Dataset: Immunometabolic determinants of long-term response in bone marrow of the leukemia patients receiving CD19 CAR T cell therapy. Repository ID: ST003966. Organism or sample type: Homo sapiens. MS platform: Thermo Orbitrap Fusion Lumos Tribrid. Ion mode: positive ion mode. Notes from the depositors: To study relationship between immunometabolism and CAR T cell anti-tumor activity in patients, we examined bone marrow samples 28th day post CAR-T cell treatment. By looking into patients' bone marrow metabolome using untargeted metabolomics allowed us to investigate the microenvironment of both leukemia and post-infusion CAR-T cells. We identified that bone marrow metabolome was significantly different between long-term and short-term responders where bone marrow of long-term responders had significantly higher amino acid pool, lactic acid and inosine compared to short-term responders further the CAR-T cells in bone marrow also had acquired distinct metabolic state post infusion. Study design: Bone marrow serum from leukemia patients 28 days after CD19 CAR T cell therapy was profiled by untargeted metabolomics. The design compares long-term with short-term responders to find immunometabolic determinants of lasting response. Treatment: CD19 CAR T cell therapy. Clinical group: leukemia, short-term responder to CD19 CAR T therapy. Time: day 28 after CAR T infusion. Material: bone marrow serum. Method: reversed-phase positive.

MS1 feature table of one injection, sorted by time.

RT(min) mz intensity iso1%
9.34 399.1486 7.0e5 -
9.35 510.3555 5.5e6 30
9.35 522.3747 2.3e6 20
9.35 427.1670 2.0e6 22
9.35 227.2008 1.2e6 -
9.35 536.0643 8.5e5 -
9.36 215.0637 4.2e6 -
9.36 704.5157 3.9e6 44
9.36 127.0353 1.2e6 -
9.36 705.9886 1.0e6 -
9.36 491.8481 8.0e5 -
9.36 535.0660 7.7e5 -
9.36 727.5001 7.5e5 -
9.36 535.8742 6.8e5 -
9.37 500.3613 3.2e6 56
9.37 178.2893 2.3e6 -
9.37 683.4738 1.5e6 79
9.38 522.8761 1.4e6 -
9.39 661.4607 1.9e6 62
9.39 285.0945 1.2e6 -
9.40 660.4895 4.3e6 40
9.40 140.9857 2.9e6 -
9.40 491.2446 1.4e6 -
9.40 490.2463 8.0e5 -
9.40 492.3491 6.6e5 -
9.41 478.3482 2.8e6 69
9.41 149.0597 2.6e6 -
9.41 469.8347 1.0e6 -
9.42 378.2123 3.0e6 19
9.42 337.1047 2.9e6 -
9.42 406.2438 8.9e5 32
9.43 115.9640 2.9e6 -
9.43 456.3351 2.8e6 53
9.43 617.4344 2.6e6 72
9.43 639.4478 2.1e6 76
9.43 358.3681 1.4e6 -
9.43 938.6616 7.9e5 -
9.43 360.2380 6.6e5 -
9.44 616.4632 4.3e6 35
9.44 894.6357 1.3e6 63
9.44 116.0526 1.1e6 -
9.44 435.1993 6.3e5 -
9.45 140.9857 3.8e6 -
9.45 116.9619 3.3e6 -
9.45 113.9636 2.0e6 -
9.45 178.2873 1.7e6 -
9.45 447.8218 1.4e6 39
9.45 452.3738 1.0e6 -
9.45 288.2536 9.9e5 -
9.45 608.9213 6.5e5 -
9.47 425.8089 7.9e5 65
9.47 573.4085 4.2e6 21
9.47 595.4217 3.3e6 68
9.47 434.3220 2.0e6 43
9.47 734.5074 1.5e6 69
9.47 757.0229 7.1e5 -
9.47 586.9086 6.8e5 92
9.48 850.6094 2.6e6 46
9.48 712.4947 2.1e6 -
9.48 575.8860 6.8e5 -
9.48 543.3831 6.6e5 -
9.49 640.4785 3.2e6 40
9.49 466.4254 2.9e6 -
9.49 564.8952 1.0e6 52
9.50 178.2905 1.6e6 -
9.51 380.2561 4.1e6 26
9.51 572.4370 3.9e6 31
9.51 123.0804 2.7e6 -
9.51 712.9966 1.7e6 45
9.51 264.2687 1.5e6 -
9.52 690.4813 3.2e6 76
9.52 500.2774 2.8e6 -
9.52 573.9102 2.8e6 -
9.52 178.2864 1.7e6 -
9.52 542.8822 1.1e6 23
9.52 596.4523 1.0e6 -
9.52 559.0566 6.9e5 117
9.53 115.9640 2.9e6 -
9.53 476.2779 2.5e6 27
9.53 520.8688 1.3e6 29
9.53 659.9557 6.6e5 67
9.54 668.4690 4.5e6 61
9.54 544.7157 6.9e5 -
9.55 353.2688 7.8e5 -
9.55 393.2616 6.8e5 -
9.56 762.5573 5.3e6 43
9.56 200.2009 1.0e6 -
9.56 521.3704 8.2e5 -
9.56 808.0560 6.6e5 -
9.57 528.4108 2.7e6 30
9.57 178.2861 9.3e5 -
9.57 785.5408 6.5e5 115
9.58 507.3690 5.4e6 49
9.58 646.4553 3.7e6 75
9.58 498.8559 1.6e6 47
9.58 223.0639 1.1e6 -
9.58 509.8467 7.6e5 -
9.58 297.0828 7.4e5 -
9.58 637.9423 7.2e5 66
9.59 483.3640 1.1e6 -
9.59 996.7038 8.7e5 57
9.59 529.7059 8.2e5 92
9.59 648.9332 8.0e5 -
9.59 500.6897 6.4e5 -
9.60 476.8427 1.4e6 60
9.60 625.4457 1.4e6 -
9.60 515.0308 8.4e5 -
9.61 490.2801 1.1e6 32
9.61 312.3627 7.7e5 -
9.61 626.9201 7.1e5 36
9.62 624.4425 5.1e6 70
9.62 482.3606 4.0e6 -
9.62 178.2897 2.0e6 -
9.63 140.9857 5.3e6 -
9.63 485.3560 5.2e6 53
9.63 116.9619 3.6e6 -
9.63 952.6776 1.4e6 49
9.63 763.5275 1.4e6 88
9.63 593.9165 1.2e6 -
9.63 154.9902 1.1e6 -
9.63 615.9296 1.0e6 57
9.63 515.3650 8.1e5 -
9.63 487.8338 6.9e5 54
9.64 741.5160 2.3e6 94
9.64 463.8445 2.3e6 -
9.64 454.8296 1.3e6 45
9.64 593.0796 1.1e6 62
9.64 604.9072 8.5e5 74
9.65 719.5024 3.1e6 81
9.65 468.3085 2.8e6 -
9.65 908.6510 2.3e6 56
9.65 325.2010 1.1e6 -
9.65 582.8936 8.3e5 56
9.65 671.2983 7.2e5 -
9.66 115.9640 3.4e6 -
9.66 223.1331 1.6e6 -
9.66 581.4194 1.4e6 37
9.66 265.1434 1.3e6 -
9.66 571.9030 1.2e6 77
9.66 116.9619 4.2e6 -
9.66 463.3429 3.6e6 22
9.66 147.0805 2.1e6 -
9.66 754.5094 1.4e6 -
9.66 484.3844 1.4e6 -
9.66 578.4040 1.1e6 75
9.66 454.3894 9.2e5 -
9.66 465.8203 7.6e5 -
9.67 674.5049 4.8e6 38
9.67 720.5056 1.1e6 -
9.67 549.0534 1.1e6 -
9.67 594.4176 7.7e5 -
9.68 112.5195 9.8e5 -
9.69 697.4895 4.0e6 87
9.69 452.2774 3.0e6 23
9.69 441.3298 2.2e6 46
9.69 549.8901 1.3e6 80
9.69 432.8164 1.1e6 53
9.69 563.7287 9.9e5 79
9.69 642.1119 6.4e5 -
9.70 864.6250 4.0e6 45
9.71 675.4762 4.3e6 86
9.71 178.2883 2.6e6 -
9.71 549.3877 1.2e6 -
9.71 535.0468 7.5e5 -
9.71 627.1019 7.1e5 70
9.71 640.3455 6.9e5 -
9.72 123.0804 3.2e6 -
9.72 560.8809 1.0e6 47
9.72 666.9635 7.9e5 -
9.72 814.5630 7.6e5 81
9.73 327.0782 7.6e5 -
9.74 653.4637 5.5e6 70
9.74 820.5990 5.3e6 45
9.74 630.4789 3.7e6 39
9.74 199.1693 3.3e6 -
9.74 770.5361 2.5e6 66
9.74 144.9821 2.0e6 -
9.74 124.0869 1.9e6 -
9.74 527.8768 1.7e6 52
9.74 371.2404 1.6e6 -
9.74 366.2851 1.6e6 -
9.74 349.2586 1.2e6 -
9.74 327.2146 1.1e6 -
9.74 792.5496 1.1e6 82
9.74 141.9586 9.6e5 -
9.74 519.7025 8.7e5 -
9.74 655.9411 7.1e5 102
9.75 490.2804 1.2e6 -
9.75 534.3781 1.1e6 116
9.75 598.0863 9.6e5 -
9.75 644.9503 8.8e5 82
9.75 538.8679 8.5e5 65
9.76 144.9568 2.6e6 -
9.76 113.9636 2.3e6 -
9.76 506.3642 9.2e5 46
9.76 361.2739 7.9e5 -
9.77 115.9640 3.5e6 -
9.77 612.4228 8.2e5 121
9.78 431.3158 3.8e6 29
9.78 178.2875 2.9e6 -
